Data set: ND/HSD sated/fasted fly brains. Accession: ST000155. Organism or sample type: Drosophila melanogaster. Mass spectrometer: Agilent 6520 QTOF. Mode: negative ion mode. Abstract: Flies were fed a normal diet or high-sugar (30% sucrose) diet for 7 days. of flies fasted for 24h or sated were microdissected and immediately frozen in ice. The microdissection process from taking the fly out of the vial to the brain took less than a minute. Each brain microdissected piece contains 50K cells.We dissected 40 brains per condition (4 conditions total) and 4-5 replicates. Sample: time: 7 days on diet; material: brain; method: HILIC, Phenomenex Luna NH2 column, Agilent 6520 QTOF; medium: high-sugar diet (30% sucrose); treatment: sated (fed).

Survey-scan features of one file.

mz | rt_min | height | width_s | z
115.003 | 15.78 | 3.6e3 | 13 | -
540.053 | 15.92 | 1.1e4 | 13 | 1
128.035 | 15.92 | 9.3e3 | 14 | -
184.001 | 15.92 | 7.6e3 | 14 | 1
662.100 | 15.92 | 7.1e3 | 12 | 1
168.027 | 15.92 | 5.0e3 | 15 | -
578.011 | 15.92 | 2.5e3 | 14 | 1
146.046 | 15.93 | 7.4e4 | 14 | 1
331.054 | 15.93 | 2.8e3 | 9 | -
397.989 | 15.93 | 2.1e3 | 12 | 1
210.918 | 16.33 | 2.1e3 | 10 | -
210.917 | 16.78 | 3.0e3 | 28 | -
132.936 | 16.82 | 4.0e3 | 118 | -
293.081 | 16.82 | 3.0e3 | 12 | 1
192.903 | 16.82 | 2.3e3 | 106 | -
138.940 | 16.83 | 2.3e3 | 146 | -
210.918 | 16.92 | 3.4e3 | 15 | -
217.083 | 16.92 | 3.2e3 | 12 | -
445.051 | 17.02 | 2.3e3 | 11 | -
312.060 | 17.05 | 2.4e3 | 12 | -
274.104 | 17.07 | 1.4e4 | 12 | 1
154.947 | 17.28 | 2.4e4 | 167 | -
210.920 | 17.28 | 3.0e3 | 18 | -
705.991 | 17.28 | 2.3e3 | 110 | 1
172.958 | 17.30 | 3.4e4 | 176 | -
140.012 | 17.30 | 2.6e3 | 13 | -
155.947 | 17.38 | 3.0e3 | 157 | -
234.922 | 17.55 | 4.1e3 | 56 | -
136.937 | 17.70 | 6.7e3 | 155 | -
258.038 | 17.73 | 8.1e3 | 11 | 1
119.036 | 17.92 | 1.0e4 | 9 | -
310.902 | 17.95 | 6.8e3 | 106 | -
294.889 | 17.95 | 2.4e3 | 102 | -
286.912 | 18.03 | 1.3e4 | 89 | -
370.868 | 18.12 | 3.8e3 | 90 | -
292.891 | 18.13 | 1.3e4 | 109 | -
366.886 | 18.13 | 2.7e3 | 77 | -
232.924 | 18.15 | 3.6e4 | 113 | -
364.889 | 18.15 | 5.0e3 | 81 | -
234.923 | 18.15 | 4.7e3 | 69 | -
214.914 | 18.15 | 2.6e3 | 123 | -
274.881 | 18.15 | 2.2e3 | 76 | 1
287.911 | 18.18 | 2.6e3 | 71 | -
560.140 | 18.20 | 5.8e3 | 13 | 1
293.891 | 18.22 | 2.5e3 | 116 | -
312.901 | 18.22 | 2.1e3 | 49 | -
288.909 | 18.30 | 6.6e3 | 83 | -
233.924 | 18.33 | 5.8e3 | 107 | -
210.928 | 18.33 | 4.1e3 | 46 | -
248.971 | 18.33 | 2.3e3 | 17 | -
321.088 | 18.42 | 2.5e3 | 24 | -
306.077 | 18.43 | 3.3e4 | 23 | 1
174.956 | 18.58 | 3.5e3 | 150 | -
208.934 | 18.65 | 8.0e3 | 68 | -
173.957 | 18.65 | 4.3e3 | 153 | -
335.901 | 18.67 | 3.0e3 | 47 | -
352.858 | 18.68 | 3.0e3 | 94 | 1
156.946 | 18.68 | 2.5e3 | 121 | -
474.842 | 18.72 | 8.4e3 | 17 | 1
258.921 | 18.72 | 5.9e3 | 73 | -
534.808 | 18.72 | 4.4e3 | 17 | 1
412.824 | 18.72 | 2.7e3 | 33 | -
473.846 | 18.72 | 2.3e3 | 13 | -
157.123 | 18.72 | 2.3e3 | 77 | -
274.880 | 18.72 | 2.1e3 | 16 | -
291.083 | 18.73 | 4.1e4 | 6 | 1
329.030 | 18.73 | 2.9e4 | 7 | 1
248.972 | 18.73 | 1.3e4 | 8 | 1
396.865 | 18.73 | 1.3e4 | 23 | 1
336.898 | 18.73 | 1.1e4 | 50 | 1
351.011 | 18.73 | 3.6e3 | 8 | 1
456.831 | 18.73 | 3.2e3 | 15 | -
414.872 | 18.73 | 2.8e3 | 25 | 1
395.868 | 18.73 | 2.7e3 | 24 | -
164.011 | 18.75 | 2.4e3 | 6 | -
245.080 | 18.77 | 3.0e3 | 4 | -
188.056 | 18.78 | 1.6e4 | 8 | 1
261.073 | 18.78 | 4.3e3 | 7 | 1
344.005 | 18.80 | 9.6e3 | 9 | -
156.030 | 18.83 | 6.7e3 | 10 | 1
174.041 | 18.87 | 4.1e5 | 9 | 1
130.051 | 18.87 | 7.3e4 | 9 | 1
371.070 | 18.87 | 3.6e3 | 7 | -
132.032 | 18.87 | 3.4e3 | 9 | -
88.041 | 18.88 | 8.6e3 | 10 | 1
115.004 | 18.88 | 8.1e3 | 10 | -
196.022 | 18.88 | 6.9e3 | 8 | -
112.041 | 18.88 | 3.1e3 | 9 | -
71.015 | 18.88 | 2.4e3 | 10 | -
114.020 | 18.90 | 8.8e3 | 10 | -
211.996 | 18.90 | 3.9e3 | 8 | -
119.030 | 19.02 | 1.4e4 | 11 | -
115.012 | 19.02 | 7.1e3 | 12 | -
137.036 | 19.03 | 5.0e4 | 9 | -
133.023 | 19.03 | 2.1e4 | 9 | 1
139.006 | 19.03 | 2.4e3 | 8 | -
74.032 | 19.03 | 2.3e3 | 10 | -
258.930 | 19.05 | 4.4e3 | 8 | 1
173.965 | 19.05 | 3.7e3 | 10 | -
240.014 | 19.05 | 2.6e3 | 8 | -
314.975 | 19.05 | 2.2e3 | 8 | -
236.997 | 19.07 | 4.0e3 | 11 | 1
207.078 | 19.07 | 2.4e3 | 12 | -
248.986 | 19.10 | 2.7e3 | 11 | -
171.015 | 19.12 | 7.7e3 | 9 | -
135.038 | 19.12 | 3.0e3 | 10 | -
116.969 | 19.12 | 2.4e3 | 12 | -
265.052 | 19.13 | 7.5e4 | 9 | -
96.978 | 19.13 | 5.0e3 | 8 | -
291.093 | 19.13 | 4.2e3 | 8 | -
531.098 | 19.13 | 4.0e3 | 7 | -
156.955 | 19.13 | 2.1e3 | 15 | -
259.031 | 19.15 | 1.1e4 | 8 | -
421.003 | 19.15 | 1.1e4 | 8 | 1
343.028 | 19.15 | 9.8e3 | 9 | -
498.979 | 19.15 | 6.0e3 | 9 | -
229.023 | 19.15 | 3.4e3 | 9 | -
190.027 | 19.15 | 2.9e3 | 7 | -
428.987 | 19.17 | 3.1e3 | 9 | -
576.954 | 19.18 | 2.2e3 | 10 | 1
136.946 | 19.20 | 6.6e3 | 12 | -
155.955 | 19.20 | 2.6e3 | 16 | -
337.908 | 19.20 | 2.2e3 | 14 | -
175.046 | 19.23 | 8.2e3 | 14 | -
291.087 | 19.25 | 3.9e3 | 9 | -
208.938 | 19.25 | 3.0e3 | 13 | -
337.899 | 19.25 | 2.6e3 | 24 | -
154.950 | 19.27 | 2.7e4 | 14 | -
606.076 | 19.27 | 1.7e4 | 9 | 1
396.866 | 19.27 | 6.9e3 | 29 | -
310.903 | 19.27 | 3.7e3 | 19 | -
116.965 | 19.27 | 2.9e3 | 10 | -
194.937 | 19.27 | 2.7e3 | 21 | -
348.906 | 19.27 | 2.5e3 | 5 | -
395.871 | 19.27 | 2.2e3 | 26 | -
425.083 | 19.28 | 5.9e3 | 9 | 1
335.903 | 19.28 | 2.6e3 | 26 | -
352.860 | 19.28 | 2.3e3 | 26 | -
232.926 | 19.30 | 1.5e4 | 22 | 1
336.899 | 19.30 | 1.1e4 | 24 | -
258.924 | 19.32 | 5.2e3 | 10 | -
174.958 | 19.32 | 4.0e3 | 15 | -
370.869 | 19.32 | 2.2e3 | 19 | -
338.898 | 19.32 | 2.2e3 | 19 | -
366.928 | 19.33 | 4.1e3 | 9 | -
173.960 | 19.33 | 3.9e3 | 16 | -
444.905 | 19.33 | 2.5e3 | 8 | 1
292.893 | 19.35 | 7.8e3 | 27 | -
208.934 | 19.35 | 2.8e3 | 13 | -
565.047 | 19.37 | 9.7e3 | 8 | 1
288.950 | 19.37 | 7.0e3 | 9 | 1
286.913 | 19.37 | 3.4e3 | 20 | -
234.922 | 19.37 | 2.9e3 | 22 | -
474.843 | 19.38 | 4.9e3 | 25 | -
132.936 | 19.38 | 2.1e3 | 21 | -
534.810 | 19.42 | 2.2e3 | 26 | 1
233.924 | 19.43 | 2.5e3 | 11 | -
210.923 | 19.43 | 2.3e3 | 14 | -
275.090 | 19.47 | 5.5e3 | 9 | -
306.078 | 19.50 | 2.3e3 | 27 | -
579.987 | 19.52 | 6.4e3 | 7 | 1
657.966 | 19.52 | 2.4e3 | 7 | 1
502.010 | 19.53 | 1.4e4 | 7 | 1
424.034 | 19.53 | 1.2e4 | 7 | 1
517.027 | 19.53 | 3.9e3 | 7 | -
439.051 | 19.53 | 3.6e3 | 6 | -
406.023 | 19.53 | 2.9e3 | 7 | -
346.056 | 19.55 | 1.3e5 | 8 | 1
361.075 | 19.55 | 3.2e4 | 8 | -
368.038 | 19.55 | 5.8e3 | 8 | 1
360.074 | 19.55 | 4.4e3 | 8 | -
693.118 | 19.55 | 2.9e3 | 6 | -
384.011 | 19.55 | 2.9e3 | 7 | 1
312.890 | 19.58 | 2.3e3 | 10 | -
444.032 | 19.60 | 5.1e3 | 7 | 1
112.938 | 19.62 | 3.5e3 | 22 | -
77.041 | 19.67 | 2.4e4 | 18 | 1
187.001 | 19.67 | 4.9e3 | 15 | 1
121.030 | 19.68 | 3.7e5 | 20 | 1
165.019 | 19.68 | 3.2e5 | 19 | 1
284.978 | 19.70 | 3.0e3 | 13 | -
202.975 | 19.70 | 2.3e3 | 16 | -
167.024 | 19.77 | 3.9e3 | 19 | 1
174.948 | 19.78 | 2.6e4 | 30 | -
176.939 | 19.78 | 4.1e3 | 12 | -
216.928 | 19.78 | 3.1e3 | 19 | -
176.941 | 19.80 | 3.1e3 | 19 | -
236.905 | 19.83 | 2.6e3 | 21 | -
78.960 | 19.87 | 2.4e3 | 28 | -
194.941 | 19.88 | 2.1e3 | 13 | -
330.900 | 19.90 | 2.8e3 | 24 | -
234.914 | 19.92 | 8.5e3 | 48 | -
312.892 | 19.92 | 6.7e3 | 30 | -
294.882 | 19.92 | 3.2e3 | 26 | 1
372.857 | 19.92 | 2.8e3 | 28 | 1
272.872 | 19.92 | 2.4e3 | 27 | -
314.886 | 19.92 | 2.4e3 | 11 | -
291.083 | 19.93 | 1.3e4 | 16 | 1
252.924 | 19.93 | 5.5e3 | 30 | -
390.867 | 19.95 | 2.8e3 | 29 | -
